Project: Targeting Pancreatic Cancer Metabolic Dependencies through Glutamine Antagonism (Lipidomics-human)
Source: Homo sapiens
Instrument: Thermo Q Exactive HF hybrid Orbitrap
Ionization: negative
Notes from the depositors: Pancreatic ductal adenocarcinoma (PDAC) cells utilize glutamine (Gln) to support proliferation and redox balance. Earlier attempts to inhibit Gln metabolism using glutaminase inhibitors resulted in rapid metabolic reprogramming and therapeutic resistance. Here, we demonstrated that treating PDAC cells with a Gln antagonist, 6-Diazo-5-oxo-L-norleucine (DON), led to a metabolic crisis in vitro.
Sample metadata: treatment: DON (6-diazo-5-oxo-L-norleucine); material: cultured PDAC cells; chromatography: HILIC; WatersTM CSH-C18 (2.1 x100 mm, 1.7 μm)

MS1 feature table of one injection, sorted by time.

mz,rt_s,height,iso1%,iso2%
173.957,793,2.0e4,-,-
114.936,794,6.0e4,-,-
77.770,794,2.6e4,-,-
94.991,796,4.3e4,-,-
112.051,796,4.2e4,-,-
179.097,798,1.1e5,-,-
94.962,798,7.0e4,-,-
94.996,798,5.6e4,-,-
203.066,798,3.5e4,-,-
77.747,798,3.0e4,-,-
74.024,798,2.0e4,-,-
77.769,798,1.9e4,-,-
90.954,800,6.9e4,-,-
112.984,800,3.1e4,-,-
121.499,800,2.3e4,-,-
91.005,800,2.1e4,-,-
128.034,801,6.1e4,-,-
78.958,801,4.0e4,-,-
121.521,801,3.0e4,-,-
165.019,801,2.6e4,-,-
80.964,801,2.5e4,-,-
157.123,801,2.3e4,-,-
121.028,801,2.3e4,-,-
117.018,801,2.3e4,-,-
587.028,801,2.0e4,-,-
282.019,802,8.0e4,22,-
96.968,802,5.5e4,-,-
366.108,802,4.8e4,-,-
163.073,802,3.8e4,-,-
290.970,802,3.4e4,-,-
241.017,802,3.0e4,-,-
282.032,802,2.9e4,-,-
121.497,802,2.7e4,-,-
77.770,802,2.3e4,-,-
221.033,802,2.3e4,-,-
222.062,802,2.1e4,-,-
170.996,802,2.1e4,-,-
94.963,804,9.0e4,-,-
94.996,804,7.1e4,-,-
125.023,804,5.7e4,-,-
256.994,804,5.3e4,-,-
361.006,804,4.8e4,16,-
242.051,804,4.5e4,-,-
121.476,804,3.9e4,-,-
106.039,804,3.8e4,-,-
99.007,804,3.7e4,-,-
77.747,804,3.3e4,-,-
91.036,804,2.1e4,-,-
116.950,804,2.1e4,-,-
406.900,804,2.0e4,-,-
241.029,804,2.0e4,-,-
356.941,804,2.0e4,-,-
157.122,804,1.9e4,-,-
90.986,805,7.1e4,-,-
221.011,805,6.4e4,-,-
278.980,805,6.1e4,8,-
141.018,805,3.9e4,-,-
121.520,805,3.7e4,-,-
117.927,805,3.5e4,-,-
76.981,805,2.3e4,-,-
85.028,805,2.3e4,-,-
161.081,805,2.2e4,-,-
101.023,805,2.1e4,-,-
159.029,805,2.0e4,-,-
274.993,805,2.0e4,-,-
112.984,807,3.6e4,-,-
285.048,807,3.4e4,-,-
77.769,807,3.0e4,-,-
121.474,807,2.9e4,-,-
77.747,807,2.3e4,-,-
258.979,807,2.0e4,-,-
77.781,807,2.0e4,-,-
114.936,808,6.6e4,-,-
162.048,808,2.3e4,-,-
126.904,808,2.2e4,-,-
189.051,809,6.4e4,7,-
77.770,809,3.4e4,-,-
85.998,809,2.9e4,-,-
121.520,809,2.6e4,-,-
76.957,809,2.1e4,-,-
179.097,811,1.2e5,-,-
77.747,811,2.1e4,-,-
90.955,813,6.9e4,-,-
179.013,813,6.3e4,-,-
125.899,813,5.5e4,-,-
118.932,813,2.1e4,-,-
96.968,815,4.9e4,-,-
94.991,816,4.0e4,-,-
121.474,816,2.0e4,-,-
94.996,817,4.3e4,-,-
425.079,819,3.3e4,18,-
429.086,819,2.1e4,-,-
90.955,820,6.9e4,-,-
96.968,820,4.5e4,-,-
90.985,820,4.5e4,-,-
114.937,823,8.0e4,-,-
166.053,824,1.2e5,-,-
94.963,824,8.2e4,-,-
90.955,826,6.7e4,-,-
96.968,826,5.6e4,-,-
